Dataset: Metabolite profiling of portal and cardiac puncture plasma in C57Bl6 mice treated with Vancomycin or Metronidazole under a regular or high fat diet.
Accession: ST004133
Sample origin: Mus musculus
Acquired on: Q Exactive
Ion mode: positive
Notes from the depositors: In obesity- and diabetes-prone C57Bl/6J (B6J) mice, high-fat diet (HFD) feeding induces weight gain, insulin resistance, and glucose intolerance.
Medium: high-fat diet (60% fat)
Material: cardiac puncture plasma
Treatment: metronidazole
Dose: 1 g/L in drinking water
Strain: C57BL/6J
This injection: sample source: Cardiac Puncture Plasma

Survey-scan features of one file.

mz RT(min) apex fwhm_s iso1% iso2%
86.096 8.25 2.7e5 1 - -
125.985 8.25 2.6e5 2 - -
518.315 8.26 1.0e6 10 25 -
240.100 8.26 5.4e5 3 21 -
160.034 8.26 4.2e5 2 - -
138.052 8.26 3.8e5 3 - -
512.332 8.26 2.6e5 3 - -
222.015 8.26 2.5e5 5 - -
534.313 8.26 1.7e5 2 29 -
276.178 8.26 3.7e5 3 18 -
449.128 8.26 2.8e5 4 - -
217.128 8.26 2.7e5 2 - -
172.058 8.27 9.2e5 3 23 -
382.117 8.27 7.1e5 2 18 -
220.018 8.28 6.4e5 5 - -
180.571 8.28 2.3e5 3 - -
413.320 8.28 1.8e5 3 - -
398.090 8.28 8.6e5 3 18 11
186.057 8.28 6.1e5 4 - -
518.816 8.28 4.5e5 9 - -
173.077 8.28 2.0e5 5 - -
100.075 8.31 2.2e5 10 - -
90.976 8.32 2.2e5 6 - -
105.103 8.33 1.7e6 2 9 -
207.205 8.34 1.6e6 3 13 -
243.182 8.34 1.2e6 4 11 33
199.156 8.36 3.3e5 3 39 -
366.117 8.36 2.2e5 3 - -
148.113 8.37 2.1e5 2 - -
365.114 8.38 1.0e6 4 - -
170.032 8.39 1.2e6 1 - -
136.047 8.40 5.0e5 1 - -
105.110 8.40 3.0e6 1 - -
357.294 8.40 4.8e5 4 23 -
144.981 8.40 5.7e5 41 - -
385.289 8.40 4.8e5 3 23 -
540.327 8.41 1.1e6 6 58 -
276.142 8.41 5.7e5 3 13 -
379.173 8.41 4.5e5 3 20 -
375.713 8.42 6.2e5 4 14 -
496.337 8.42 2.4e5 12 29 -
132.069 8.42 1.1e6 4 - -
132.067 8.42 3.9e5 5 - -
417.199 8.43 4.4e5 4 - -
126.054 8.43 1.9e5 17 - -
275.026 8.44 1.9e5 4 - -
376.214 8.44 2.8e5 3 - -
548.267 8.44 2.3e5 4 - -
202.074 8.45 3.8e5 4 - -
163.122 8.45 3.5e5 4 - -
438.176 8.45 3.4e5 3 - -
264.141 8.45 3.0e5 4 - -
432.168 8.45 2.9e5 3 - -
152.021 8.45 2.7e5 7 - -
143.958 8.45 7.6e5 14 - -
114.066 8.45 7.4e5 5 - -
678.330 8.45 6.6e5 4 37 -
176.040 8.45 5.4e5 4 - -
145.954 8.45 5.0e5 12 - -
234.000 8.45 4.6e5 3 - -
307.108 8.45 4.4e5 4 - -
111.020 8.45 3.2e5 4 - -
123.080 8.45 2.6e5 29 - -
612.795 8.45 1.9e5 2 - -
87.078 8.45 1.7e5 2 - -
90.054 8.46 2.7e6 4 2 -
525.282 8.46 3.9e5 3 12 -
301.100 8.46 3.0e5 4 - -
205.081 8.46 2.3e5 4 - -
163.964 8.46 2.1e5 12 - -
547.264 8.46 9.1e5 4 - -
155.055 8.46 2.5e5 5 - -
128.070 8.46 2.2e5 24 - -
134.076 8.46 1.8e5 3 - -
180.571 8.47 5.0e5 5 26 -
235.996 8.47 2.4e5 3 - -
72.055 8.47 1.8e5 1 - -
140.995 8.47 8.9e5 13 - -
111.020 8.47 3.2e5 7 - -
142.990 8.47 3.1e5 13 - -
100.075 8.47 2.1e5 20 - -
161.969 8.49 3.7e5 11 - -
141.982 8.49 3.5e5 12 - -
188.977 8.49 3.2e5 11 - -
131.533 8.49 3.0e5 12 - -
347.147 8.49 1.3e6 5 19 -
491.204 8.49 4.0e5 4 33 -
172.058 8.49 3.8e5 4 22 -
360.135 8.50 2.9e6 5 23 5
139.987 8.50 6.5e5 14 - -
190.117 8.50 2.6e5 3 - -
518.315 8.50 2.3e5 7 28 -
257.201 8.50 8.8e5 4 27 -
189.122 8.50 8.7e5 4 10 -
513.186 8.50 2.0e5 3 28 -
245.074 8.51 3.9e5 41 - -
146.979 8.51 3.8e5 23 - -
583.399 8.52 1.9e5 3 - -
113.070 8.52 1.8e5 4 - -
198.084 8.52 1.9e6 4 7 -
226.011 8.52 7.0e5 14 - -
228.006 8.52 2.8e5 14 - -
220.065 8.52 2.2e5 4 - -
428.331 8.52 1.9e5 3 - -
100.111 8.52 1.8e5 20 - -
177.099 8.52 1.7e5 3 - -
214.058 8.53 3.3e5 3 - -
562.339 8.53 1.4e6 6 20 -
292.203 8.53 8.2e5 4 28 -
146.080 8.54 5.6e5 4 7 -
562.841 8.54 7.5e5 7 14 -
241.057 8.54 3.4e5 3 13 -
257.030 8.54 2.6e5 3 15 9
175.107 8.55 3.5e5 4 - -
181.987 8.55 3.0e5 12 - -
387.305 8.55 2.2e5 3 22 -
153.570 8.56 4.8e5 1 - -
154.067 8.58 3.3e5 4 15 -
144.555 8.58 2.9e5 3 - -
118.085 8.58 2.9e5 12 - -
194.095 8.59 2.2e5 4 26 -
343.085 8.59 1.7e6 4 17 9
153.570 8.59 1.3e6 3 - -
327.111 8.59 1.2e6 3 17 5
609.251 8.59 1.7e5 3 37 -
288.103 8.60 4.3e5 4 18 6
104.106 8.61 1.8e6 3 - -
198.087 8.62 2.5e5 3 - -
128.018 8.63 3.7e5 1 - -
216.062 8.63 8.2e5 4 6 -
104.070 8.64 2.5e6 1 - -
221.168 8.64 1.5e6 4 26 -
262.126 8.64 3.0e5 3 - -
255.089 8.64 1.9e5 4 - -
276.178 8.65 1.7e5 4 23 -
82.537 8.66 2.8e5 1 - -
245.159 8.66 2.2e5 4 17 -
584.352 8.66 1.5e6 9 21 -
111.009 8.66 5.0e5 2 - -
129.019 8.67 7.3e5 2 - -
151.027 8.67 2.4e5 5 - -
105.073 8.67 2.7e5 4 5 -
584.854 8.68 8.9e5 8 37 -
256.211 8.68 7.8e5 3 13 -
253.182 8.68 3.6e5 3 26 -
82.537 8.68 6.3e5 5 - -
284.206 8.68 4.0e5 5 - -
170.045 8.69 5.0e5 7 15 22
261.142 8.69 2.0e5 4 - -
94.044 8.69 2.4e6 2 - -
146.029 8.69 6.2e5 7 15 -
85.028 8.69 2.2e5 1 - -
223.987 8.70 5.4e5 4 - -
291.974 8.70 4.9e5 4 - -
123.040 8.70 4.5e5 5 - -
152.032 8.70 2.6e5 6 - -
241.998 8.70 2.0e6 4 26 29
205.119 8.70 5.6e5 1 - -
114.558 8.70 5.1e5 5 - -
177.995 8.70 2.8e5 5 - -
355.977 8.70 2.3e5 3 - -
155.029 8.70 2.2e5 3 - -
244.211 8.71 2.0e6 3 13 -
276.117 8.71 4.5e5 6 11 -
95.043 8.71 3.7e5 6 - -
94.545 8.71 3.2e5 3 - -
268.958 8.71 2.9e5 5 - -
111.011 8.71 2.5e5 4 - -
94.546 8.71 2.4e5 3 - -
94.044 8.71 2.5e6 3 - -
100.111 8.71 2.3e5 4 - -
82.013 8.71 4.4e5 4 - -
205.120 8.72 1.0e6 1 - -
129.022 8.72 3.1e5 5 - -
122.096 8.72 1.7e5 1 - -
239.147 8.73 2.6e5 31 - -
94.546 8.73 2.4e5 1 - -
102.090 8.73 1.7e5 2 - -
85.027 8.73 8.5e5 2 - -
145.049 8.74 7.3e5 4 9 -
145.169 8.74 2.3e5 23 - -
144.101 8.74 1.8e5 3 - -
226.103 8.74 9.9e5 3 - -
162.075 8.74 2.6e5 33 - -
167.030 8.74 1.9e5 3 - -
132.101 8.75 3.4e5 63 - -
102.090 8.75 1.7e5 1 - -
90.054 8.75 2.4e5 2 - -
195.122 8.76 7.6e5 458 - -
129.065 8.76 4.7e5 3 - -
196.153 8.76 2.0e5 11 - -
248.147 8.76 4.5e5 4 - -
562.840 8.76 2.5e5 3 - -
607.870 8.77 2.3e5 1 - -
110.008 8.77 2.8e6 1 - -
272.206 8.77 2.9e5 3 - -
217.103 8.78 2.1e5 8 - -
262.163 8.79 1.2e6 4 14 -
166.052 8.80 1.8e6 6 5 -
606.365 8.80 1.5e6 6 64 -
104.106 8.80 7.8e5 2 8 -
152.038 8.80 5.5e5 2 - -
128.018 8.81 1.6e6 3 - -
132.137 8.83 3.1e5 4 - -
84.959 8.84 1.5e6 2 - -
102.033 8.85 4.4e5 1 - -
221.168 8.86 2.9e5 3 31 -
100.075 8.86 2.0e5 11 - -
280.991 8.86 1.9e5 6 - -
257.975 8.86 1.8e5 7 - -
193.973 8.87 6.1e5 14 - -
584.854 8.87 3.0e5 5 - -
102.033 8.87 6.5e5 1 - -
84.959 8.88 2.5e6 3 - -
99.530 8.89 2.9e5 11 - -
111.038 8.89 9.7e5 9 - -
90.525 8.89 3.1e5 3 - -
171.004 8.89 2.9e5 4 - -
102.033 8.89 8.5e5 3 - -
129.978 8.89 4.0e5 10 - -
240.179 8.89 2.6e5 24 - -
81.017 8.90 2.6e5 20 - -
176.127 8.90 1.9e5 3 - -
300.199 8.90 1.9e5 2 - -
84.959 8.90 2.6e6 2 - -
273.952 8.90 4.6e5 7 - -
152.946 8.91 7.3e5 14 - -
200.067 8.91 5.6e5 3 - -
184.093 8.91 2.4e6 4 - -
163.109 8.91 1.9e6 5 - -
628.377 8.91 1.7e6 7 22 -
255.942 8.91 5.8e5 7 - -
323.215 8.91 4.5e5 2 - -
170.957 8.91 2.7e5 8 - -
114.091 8.91 2.2e5 2 - -
123.048 8.91 2.1e5 3 - -
300.913 8.91 2.0e5 1 - -
345.197 8.91 1.8e5 1 - -
122.546 8.92 8.3e5 5 - -
168.015 8.92 8.1e5 11 - -
126.989 8.92 6.5e5 9 - -
296.968 8.92 4.5e5 5 - -
282.903 8.92 2.1e5 4 - -
628.879 8.93 1.0e6 7 - -
165.119 8.93 2.9e5 4 - -
214.916 8.93 3.4e5 6 - -
232.926 8.93 2.8e5 7 - -
249.151 8.93 4.7e5 5 - -
90.525 8.93 3.0e5 3 - -
102.033 8.94 7.1e5 2 - -
100.111 8.94 1.8e5 8 - -
141.065 8.94 1.3e6 5 - -
629.881 8.94 1.7e5 2 - -
84.959 8.95 2.4e6 2 - -
162.006 8.95 1.8e5 7 - -
185.022 8.95 1.6e6 12 7 -
118.064 8.95 2.4e5 6 - -
208.038 8.96 1.3e6 13 8 -
243.181 8.96 8.2e5 4 - -
118.085 8.97 9.9e5 3 - -
176.163 8.97 7.0e5 4 10 -
102.033 8.98 4.6e5 2 - -
606.867 8.98 2.9e5 7 - -
243.683 8.98 2.3e5 4 - -
84.959 8.99 1.7e6 10 - -
341.288 9.00 4.5e5 4 22 -
173.077 9.00 4.0e5 17 10 -
138.054 9.00 1.9e5 4 - -
606.365 9.02 4.2e5 8 - -
650.390 9.03 1.2e6 8 - -
143.081 9.04 2.9e5 3 - -
102.033 9.05 3.2e5 6 - -
650.892 9.05 8.4e5 9 15 -
102.127 9.06 2.5e6 4 - -
156.041 9.07 1.7e6 7 - -
103.130 9.07 2.2e5 3 - -
651.393 9.08 3.7e5 10 - -
202.037 9.08 1.8e5 3 - -
491.302 9.08 1.8e5 2 - -
258.142 9.09 2.0e5 3 - -
273.119 9.09 8.4e5 3 - -
294.211 9.10 5.5e5 4 - -
276.201 9.13 2.3e6 3 15 -
81.017 9.13 2.4e5 113 - -
102.127 9.14 2.9e6 2 - -
118.082 9.14 1.3e6 2 - -
628.377 9.14 4.6e5 9 80 -
141.113 9.15 3.6e5 4 - -
102.127 9.16 2.8e6 6 - -
162.111 9.16 2.6e6 2 - -
159.123 9.16 1.7e6 3 6 -
672.403 9.17 9.5e5 8 76 -
214.084 9.17 1.7e5 4 - -
157.169 9.18 2.6e6 2 11 -
84.959 9.18 7.6e5 3 - -
278.216 9.19 3.0e5 5 - -
162.111 9.20 2.1e6 2 - -
243.181 9.20 2.7e5 4 - -
229.117 9.22 3.4e5 6 - -
140.105 9.23 7.6e5 1 - -
174.134 9.25 6.6e5 4 - -
241.029 9.27 7.5e5 7 8 10
312.164 9.27 1.8e5 3 - -
292.195 9.28 2.9e6 6 11 1
694.415 9.28 7.3e5 9 - -
112.086 9.28 2.8e6 4 6 -
140.603 9.28 1.8e5 4 - -
162.111 9.29 2.0e6 5 - -
140.606 9.29 9.3e5 3 - -
279.202 9.29 5.8e5 4 15 -
694.917 9.29 6.1e5 8 47 -
277.080 9.29 2.0e5 4 - -
259.069 9.29 1.9e5 4 - -
110.581 9.29 1.9e5 4 - -
176.115 9.30 1.2e6 5 7 -
371.210 9.30 4.0e5 3 14 -
158.091 9.30 2.5e5 4 - -
197.100 9.31 1.4e6 5 7 -
130.097 9.31 4.4e5 5 8 -
144.101 9.31 2.6e5 5 - -
287.140 9.32 8.6e5 4 16 -
163.132 9.33 7.8e5 86 - -
189.133 9.34 3.4e5 5 8 -
469.290 9.34 1.9e5 8 - -
175.126 9.34 2.8e5 3 - -
468.956 9.35 2.4e5 10 - -
167.012 9.35 2.8e6 18 - -
102.127 9.35 2.8e6 8 - -
84.959 9.37 4.7e5 5 - -
245.074 9.37 3.3e5 148 - -
162.111 9.39 1.3e6 5 - -
148.042 9.39 5.3e5 4 7 5
110.071 9.41 5.4e5 6 - -
483.966 9.41 2.8e5 7 - -
716.428 9.42 5.0e5 9 74 -
178.058 9.43 1.3e6 6 6 -
115.086 9.43 6.7e5 5 - -
212.102 9.43 2.7e5 4 11 10
116.070 9.43 2.1e6 4 5 -
89.107 9.43 7.7e5 1 - -
135.101 9.43 2.8e5 45 9 -
483.631 9.44 4.3e5 9 - -
155.078 9.45 2.2e5 8 - -
89.107 9.47 1.5e6 3 - -
72.080 9.47 1.0e6 3 5 -
130.085 9.47 2.1e5 2 - -
84.959 9.49 3.8e5 2 - -
72.080 9.49 8.7e5 2 - -
116.070 9.51 2.1e6 1 - -
176.121 9.51 6.1e5 7 - -
221.148 9.51 3.5e5 3 13 -
84.959 9.52 3.9e5 8 - -
116.070 9.52 1.8e6 2 - -
134.100 9.52 2.6e5 4 - -
129.101 9.53 1.6e6 2 - -
128.070 9.53 1.7e5 39 - -
131.089 9.53 1.8e6 2 - -
132.076 9.53 5.1e5 6 6 -
191.076 9.54 5.9e5 5 - -
231.064 9.54 4.2e5 5 - -
84.080 9.54 1.8e6 4 - -
185.068 9.55 4.1e5 5 - -
738.441 9.55 3.1e5 7 - -
129.101 9.55 1.6e6 2 7 -
204.133 9.56 6.8e5 5 - -
170.091 9.56 5.4e5 6 9 -
498.641 9.56 4.1e5 9 - -
738.943 9.56 2.6e5 8 - -
205.153 9.57 1.8e5 3 - -
125.985 9.57 1.8e6 59 - -
226.115 9.57 3.4e5 4 6 -
498.307 9.58 5.6e5 9 - -
217.153 9.58 1.8e5 3 - -
103.130 9.59 1.9e5 389 - -
246.154 9.61 4.3e5 3 10 -
104.106 9.62 1.7e5 27 - -
167.012 9.65 1.7e6 4 - -
127.105 9.65 1.4e6 1 3 -
109.075 9.65 1.0e6 4 - -
127.099 9.65 2.7e5 4 - -
716.428 9.65 2.0e5 11 77 -
127.105 9.66 1.6e6 4 2 -
512.982 9.67 4.6e5 9 18 -
191.138 9.67 2.1e5 4 13 -
513.651 9.67 1.7e5 8 48 -
513.317 9.68 3.9e5 6 - -
144.101 9.69 7.2e5 4 9 -
188.127 9.70 8.6e5 15 - -
144.047 9.70 2.4e5 5 - -
167.012 9.70 1.7e6 6 - -
122.071 9.71 1.2e6 5 7 -
84.959 9.72 3.2e5 7 - -
102.127 9.75 2.6e6 5 - -
118.085 9.78 5.4e5 3 - -
527.992 9.78 2.8e5 9 - -
174.159 9.80 3.1e5 5 - -
498.307 9.80 2.1e5 12 - -
118.085 9.80 5.3e5 3 - -
111.038 9.80 2.1e5 1 - -
527.658 9.82 3.9e5 9 - -
